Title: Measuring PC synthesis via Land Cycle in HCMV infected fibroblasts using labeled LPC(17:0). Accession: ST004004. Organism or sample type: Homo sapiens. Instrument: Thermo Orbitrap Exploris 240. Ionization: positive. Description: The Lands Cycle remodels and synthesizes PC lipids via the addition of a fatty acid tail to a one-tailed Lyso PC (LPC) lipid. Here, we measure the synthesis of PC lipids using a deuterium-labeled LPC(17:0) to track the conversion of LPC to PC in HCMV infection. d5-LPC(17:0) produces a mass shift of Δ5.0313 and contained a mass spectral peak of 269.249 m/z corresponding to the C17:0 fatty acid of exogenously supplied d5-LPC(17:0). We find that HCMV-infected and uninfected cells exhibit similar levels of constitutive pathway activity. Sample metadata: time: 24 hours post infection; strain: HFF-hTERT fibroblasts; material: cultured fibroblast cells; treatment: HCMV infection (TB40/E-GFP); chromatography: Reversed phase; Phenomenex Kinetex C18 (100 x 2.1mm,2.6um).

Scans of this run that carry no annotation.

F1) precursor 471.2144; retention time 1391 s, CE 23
58.018(33), 75.034(34), 77.032(32), 306.919(37), 471.214(100)

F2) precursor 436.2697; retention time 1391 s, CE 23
53.460(78), 57.116(81), 66.056(84), 71.656(95), 75.776(89), 76.455(79), 110.365(91), 160.896(88),
164.922(100), 305.458(85)

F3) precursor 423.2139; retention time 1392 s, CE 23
77.027(8), 90.966(7), 116.132(7), 216.091(7), 339.164(7), 410.006(7), 423.214(100)

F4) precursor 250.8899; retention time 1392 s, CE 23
52.002(46), 72.052(47), 104.022(40), 114.012(48), 124.956(44), 135.080(100), 177.183(48), 191.210(49)

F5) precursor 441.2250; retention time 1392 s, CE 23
62.060(4), 86.911(4), 142.084(4), 201.203(4), 245.751(4), 325.946(4), 356.242(4), 405.262(5),
441.225(100)

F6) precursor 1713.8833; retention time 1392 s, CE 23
198.044(59), 202.089(100), 236.720(59), 253.683(54), 275.608(52), 279.767(63), 283.901(54), 322.947(60),
665.515(69), 920.597(66), 1686.075(61)

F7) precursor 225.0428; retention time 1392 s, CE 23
86.034(25), 135.129(28), 135.949(29), 225.043(100)

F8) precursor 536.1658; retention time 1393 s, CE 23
281.050(24), 283.881(19), 299.062(100), 336.131(17), 415.037(30), 435.002(18)

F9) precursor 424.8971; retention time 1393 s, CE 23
61.988(78), 137.135(82), 273.776(100)

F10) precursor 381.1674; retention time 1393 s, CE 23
63.775(5), 67.446(6), 312.861(14), 381.167(100)

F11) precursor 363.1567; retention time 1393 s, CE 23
202.089(21), 233.055(20), 254.027(12), 294.879(18), 363.156(100)

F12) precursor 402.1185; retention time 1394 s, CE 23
52.895(100), 189.963(89), 199.086(93), 205.024(92), 218.234(91), 338.157(88)

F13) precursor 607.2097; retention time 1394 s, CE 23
81.368(75), 112.626(100), 117.995(82), 127.386(92), 128.244(78), 133.911(84), 216.606(79)

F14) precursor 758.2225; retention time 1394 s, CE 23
149.045(7), 167.056(7), 190.067(5), 202.089(7), 217.245(5), 221.085(11), 225.044(9), 239.096(16),
281.051(30), 295.104(9), 299.062(100), 341.019(8), 355.070(44), 359.028(32), 362.143(4), 415.037(33),
429.089(51), 475.002(4), 503.107(66), 539.707(5), 682.539(4), 758.220(6)

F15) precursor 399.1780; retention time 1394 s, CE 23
75.064(2), 97.918(2), 104.982(2), 202.066(4), 254.000(2), 272.715(3), 399.178(100)

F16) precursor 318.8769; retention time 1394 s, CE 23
50.039(79), 105.934(81), 119.852(86), 161.164(100), 214.769(91), 267.275(86)

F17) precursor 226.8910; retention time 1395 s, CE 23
93.057(44), 103.061(35), 226.891(100)

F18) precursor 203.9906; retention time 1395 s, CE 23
72.977(15), 83.059(17), 118.956(14), 203.990(100)

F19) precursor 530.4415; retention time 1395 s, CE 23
88.973(67), 100.975(67), 108.046(78), 176.057(64), 178.942(100), 187.860(73), 406.828(72)

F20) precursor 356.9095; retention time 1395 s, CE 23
51.896(81), 65.944(74), 103.139(78), 112.844(86), 154.197(83), 334.112(100)

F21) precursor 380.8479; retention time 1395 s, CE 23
62.931(26), 227.128(27), 312.860(100)

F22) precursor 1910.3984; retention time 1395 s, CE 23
164.313(95), 179.916(86), 209.790(89), 323.847(100), 400.214(91), 538.065(86), 589.387(83), 821.542(87),
1163.020(90), 1222.247(97), 1630.756(89), 1745.551(98)

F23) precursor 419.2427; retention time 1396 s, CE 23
98.098(71), 174.007(66), 193.779(58), 200.062(62), 350.891(100), 357.261(81)

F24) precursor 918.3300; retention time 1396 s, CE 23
212.173(84), 354.652(88), 734.594(96), 914.500(100)

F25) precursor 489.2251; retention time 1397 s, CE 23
65.077(6), 136.972(6), 172.113(7), 489.225(100)

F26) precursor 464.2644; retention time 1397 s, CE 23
63.917(52), 83.892(53), 89.070(53), 130.074(56), 131.050(52), 202.066(81), 202.089(100), 239.195(54),
341.027(57)

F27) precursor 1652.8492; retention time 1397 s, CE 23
202.089(100), 239.298(55), 255.475(50), 280.266(56), 293.700(53), 359.298(58), 363.346(55), 482.579(51),
489.254(51), 566.102(57), 570.221(54), 816.052(60), 968.966(55)

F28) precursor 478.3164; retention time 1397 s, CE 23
88.978(82), 205.205(92), 237.916(94), 250.303(93), 254.024(85), 453.125(100)

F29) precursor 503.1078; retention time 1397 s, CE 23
62.883(20), 71.995(25), 74.048(24), 92.894(25), 149.045(41), 167.055(55), 228.936(26), 281.052(42),
299.062(100), 344.975(30), 351.374(25), 364.344(27), 407.795(24), 408.926(25), 415.036(70), 503.108(28)

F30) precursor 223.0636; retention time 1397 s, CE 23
58.035(16), 65.906(12), 84.094(15), 182.094(12), 203.068(11), 223.063(100)

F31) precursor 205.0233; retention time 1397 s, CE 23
88.978(31), 148.081(18), 191.873(19), 205.023(100)

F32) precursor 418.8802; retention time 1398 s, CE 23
55.267(81), 60.729(86), 63.328(81), 72.929(84), 82.666(81), 205.941(100), 217.116(87), 232.544(86)

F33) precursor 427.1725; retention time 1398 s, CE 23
51.818(18), 53.312(19), 104.828(17), 132.287(15), 137.440(14), 166.704(16), 180.309(15), 328.828(16),
427.172(100)

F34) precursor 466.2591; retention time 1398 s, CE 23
64.919(84), 69.020(94), 179.829(91), 266.873(100), 347.760(89), 370.757(94)

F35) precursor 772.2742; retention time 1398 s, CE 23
80.948(100), 184.074(71), 185.111(52), 202.089(96), 233.151(59), 242.800(52), 251.738(64), 265.074(57),
295.104(57), 369.123(58), 644.037(53)

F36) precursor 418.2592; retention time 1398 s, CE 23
64.973(66), 171.154(77), 181.932(70), 320.912(84), 350.891(100), 351.945(72)

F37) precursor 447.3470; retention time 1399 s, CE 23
53.056(86), 53.994(97), 58.918(84), 62.991(93), 63.968(94), 76.882(100), 98.031(93), 210.955(95)

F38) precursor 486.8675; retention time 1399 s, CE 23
101.712(89), 106.081(100), 106.804(89), 291.662(96)

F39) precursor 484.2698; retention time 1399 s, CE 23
79.926(48), 101.053(56), 161.993(52), 187.012(66), 201.798(50), 202.015(53), 214.254(54), 226.189(65),
302.055(58), 304.293(54), 310.060(49), 322.246(55), 357.167(60), 401.146(56), 484.273(100)

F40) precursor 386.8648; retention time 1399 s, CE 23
53.252(95), 86.435(99), 88.354(91), 99.412(100), 99.592(91), 102.171(81), 118.633(92), 157.215(95),
276.401(93), 287.172(86), 379.799(85)

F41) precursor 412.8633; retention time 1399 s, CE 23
58.020(81), 61.966(79), 233.132(85), 262.031(100)

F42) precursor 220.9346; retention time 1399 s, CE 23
90.977(100), 183.830(19)

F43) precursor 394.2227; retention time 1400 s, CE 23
67.892(91), 90.102(85), 190.172(85), 217.817(89), 266.905(100), 305.817(87), 335.825(97), 371.681(91)

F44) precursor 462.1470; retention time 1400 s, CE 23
181.083(81), 210.160(94), 220.975(96), 245.783(100)

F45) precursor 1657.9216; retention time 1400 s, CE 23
191.834(79), 328.913(70), 496.246(75), 522.519(100), 883.062(91), 1136.303(94), 1457.919(83), 1509.396(73),
1623.139(84)

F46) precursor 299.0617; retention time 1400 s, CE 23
120.995(81), 123.949(80), 299.062(100)

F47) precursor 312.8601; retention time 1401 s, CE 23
77.992(14), 104.076(13), 135.131(12), 182.902(100), 191.192(14), 250.813(11), 299.061(15), 312.861(50)

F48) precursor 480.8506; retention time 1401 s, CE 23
53.054(51), 60.923(61), 69.096(63), 201.991(67), 210.270(62), 263.822(57), 282.904(100), 331.696(56),
343.801(56), 466.989(57)

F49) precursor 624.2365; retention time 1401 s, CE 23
86.964(89), 120.029(87), 239.095(94), 362.969(98), 425.053(100), 503.859(93), 519.182(92)

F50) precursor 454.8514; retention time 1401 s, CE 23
64.514(85), 65.529(75), 67.441(67), 72.302(81), 87.878(75), 88.823(75), 98.061(83), 148.623(100),
324.149(85)

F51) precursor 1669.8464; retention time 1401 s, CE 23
202.089(100), 263.039(55), 494.024(58), 544.491(75), 1352.145(58), 1542.160(66)

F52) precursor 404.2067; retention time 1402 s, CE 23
59.921(91), 147.169(94), 312.968(93), 331.666(100), 401.782(96)

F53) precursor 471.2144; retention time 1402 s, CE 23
56.080(26), 63.053(27), 71.075(27), 89.090(29), 124.154(29), 142.144(30), 314.373(26), 434.949(31),
471.214(100)

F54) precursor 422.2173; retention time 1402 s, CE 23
101.862(84), 109.993(76), 116.078(80), 144.121(76), 163.120(77), 183.801(77), 190.900(76), 205.208(77),
223.770(85), 321.706(100), 327.676(85), 408.375(86)

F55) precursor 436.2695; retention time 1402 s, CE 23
53.044(89), 65.887(100), 244.230(87), 260.813(85)

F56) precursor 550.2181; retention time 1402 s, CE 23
64.943(49), 115.895(60), 202.066(100), 319.207(45), 349.698(57), 436.005(54), 440.891(53)

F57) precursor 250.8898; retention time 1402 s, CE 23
93.099(46), 116.046(46), 135.080(100), 153.975(42)

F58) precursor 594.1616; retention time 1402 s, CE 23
152.808(73), 224.185(80), 249.273(79), 577.136(100)

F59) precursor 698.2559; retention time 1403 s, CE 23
216.808(36), 221.084(37), 225.043(49), 234.127(38), 239.096(50), 245.081(36), 295.104(100), 369.123(76),
484.981(43)

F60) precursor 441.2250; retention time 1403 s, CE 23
74.072(3), 76.913(3), 127.968(4), 161.112(4), 202.066(8), 292.004(5), 305.013(4), 331.239(4),
348.731(4), 372.197(4), 441.224(100)

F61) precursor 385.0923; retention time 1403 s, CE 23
65.024(9), 67.962(9), 100.948(9), 201.012(9), 202.066(20), 227.812(11), 265.827(10), 385.092(100)

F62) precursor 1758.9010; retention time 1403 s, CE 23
151.223(90), 162.185(96), 165.617(89), 176.949(93), 180.860(99), 192.826(85), 226.624(99), 248.980(92),
272.811(90), 282.781(99), 351.319(86), 676.214(100)

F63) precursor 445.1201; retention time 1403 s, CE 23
52.531(34), 53.811(38), 59.267(34), 66.542(38), 69.180(33), 77.611(33), 100.741(34), 104.267(37),
264.320(36), 359.029(100)
